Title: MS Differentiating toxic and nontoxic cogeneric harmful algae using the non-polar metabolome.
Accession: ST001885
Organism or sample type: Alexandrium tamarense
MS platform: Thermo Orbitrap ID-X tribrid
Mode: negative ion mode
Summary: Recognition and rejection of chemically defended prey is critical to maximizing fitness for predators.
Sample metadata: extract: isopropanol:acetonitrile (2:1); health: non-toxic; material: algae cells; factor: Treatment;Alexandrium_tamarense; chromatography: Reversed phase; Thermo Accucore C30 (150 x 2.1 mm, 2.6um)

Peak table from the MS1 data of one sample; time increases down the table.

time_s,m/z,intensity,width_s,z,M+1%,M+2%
305,702.500,1.6e5,5,-,-,-
305,423.007,1.3e5,49,-,-,-
305,505.011,1.1e5,13,-,-,-
305,332.998,1.0e5,34,-,-,-
305,368.999,9.5e4,34,-,-,-
305,209.004,8.9e4,19,-,-,-
305,742.539,8.9e4,5,-,-,-
305,397.889,7.9e4,11,-,-,-
306,299.099,3.6e5,46,1,11,-
306,787.558,3.5e5,5,1,59,-
306,855.545,1.0e5,5,1,50,-
306,770.487,9.9e4,6,-,-,-
306,549.018,7.8e4,47,-,-,-
306,716.524,9.5e4,10,1,54,-
306,515.016,8.9e4,29,-,-,-
306,813.574,7.8e4,3,-,-,-
307,373.010,1.7e5,46,-,-,-
307,662.536,1.1e5,5,-,-,-
307,703.599,4.3e5,4,1,49,14
307,801.565,1.2e5,5,-,-,-
307,730.524,9.2e4,4,-,-,-
308,1173.292,4.9e5,5,1,99,88
308,981.524,3.1e5,5,1,74,23
308,1005.635,1.4e5,4,1,55,-
308,1241.279,9.2e4,4,1,61,94
308,320.998,8.5e4,37,-,-,-
308,385.010,8.4e4,17,-,-,-
308,693.579,7.9e4,6,1,47,-
309,844.608,2.5e5,5,1,56,-
309,259.002,1.7e5,30,-,-,-
309,241.011,1.2e5,29,-,-,-
309,323.013,1.7e5,28,-,-,-
309,276.992,1.3e5,31,-,-,-
309,337.029,1.2e5,23,-,-,-
310,451.039,1.1e5,36,-,-,-
310,226.995,1.1e5,11,-,-,-
310,451.002,8.6e4,45,-,-,-
310,1080.698,3.3e5,4,1,65,29
310,291.008,1.5e5,33,-,-,-
310,1148.685,1.3e5,4,1,53,35
310,204.989,1.3e5,28,-,-,-
310,268.986,9.3e4,29,-,-,-
310,351.008,8.9e4,5,-,-,-
310,401.005,8.8e4,9,-,-,-
310,238.995,8.0e4,44,-,-,-
310,248.996,7.7e4,27,-,-,-
311,691.563,3.4e5,5,1,53,11
311,805.668,1.4e5,6,1,52,-
311,1002.681,9.9e4,4,1,60,-
312,652.513,2.0e5,4,1,37,-
312,473.005,1.0e5,46,-,-,-
312,653.480,9.3e4,5,-,-,-
312,698.503,1.3e5,3,-,-,-
312,1249.652,1.2e5,4,1,66,-
312,433.012,9.5e4,11,-,-,-
312,368.999,7.7e4,4,-,-,-
313,853.554,2.0e5,4,1,50,-
313,613.331,1.8e5,4,2,67,-
313,831.572,1.6e5,3,-,-,-
313,753.555,1.2e5,3,-,-,-
313,1436.166,9.3e4,3,1,105,-
313,569.022,8.2e4,59,-,-,-
314,695.503,4.4e5,3,1,40,-
314,749.534,1.3e5,4,1,52,-
314,511.485,8.7e4,4,-,-,-
314,1086.648,8.0e4,4,1,97,-
314,598.516,7.9e4,2,-,-,-
314,571.497,2.2e5,3,1,32,33
314,635.489,1.9e5,3,-,-,-
314,731.594,9.3e4,3,-,-,-
314,638.536,9.1e4,6,-,-,-
314,642.531,8.9e4,4,-,-,-
314,951.592,8.5e4,9,-,-,-
315,1018.661,4.5e5,3,1,58,22
315,1253.974,4.2e5,3,1,96,39
315,1279.973,1.2e5,2,-,-,-
315,1252.977,1.2e5,2,-,-,-
315,844.571,9.7e4,4,1,61,-
315,597.017,8.1e4,32,-,-,-
315,668.547,4.7e5,4,1,34,-
315,1490.058,3.3e5,2,1,104,48
315,1626.110,2.7e5,4,1,144,83
315,984.542,1.9e5,3,-,-,-
315,1542.024,1.6e5,3,1,89,-
315,1975.187,1.4e5,3,1,150,-
315,611.033,7.7e4,24,-,-,-
316,746.487,1.5e5,5,-,-,-
316,1089.504,1.5e5,4,-,-,-
316,967.508,7.9e4,9,-,-,-
316,1859.205,2.2e5,4,1,113,-
316,793.474,1.5e5,3,1,53,-
316,1684.080,1.3e5,3,1,78,70
317,826.569,2.1e5,6,1,58,-
317,1053.523,8.8e4,2,-,-,-
318,970.518,5.0e5,3,-,-,-
318,1836.063,3.0e5,6,1,169,-
318,1065.512,2.8e5,6,1,78,-
318,1071.512,2.4e5,5,-,-,-
318,212.911,1.5e5,6,-,-,-
318,1050.546,1.4e5,6,1,103,-
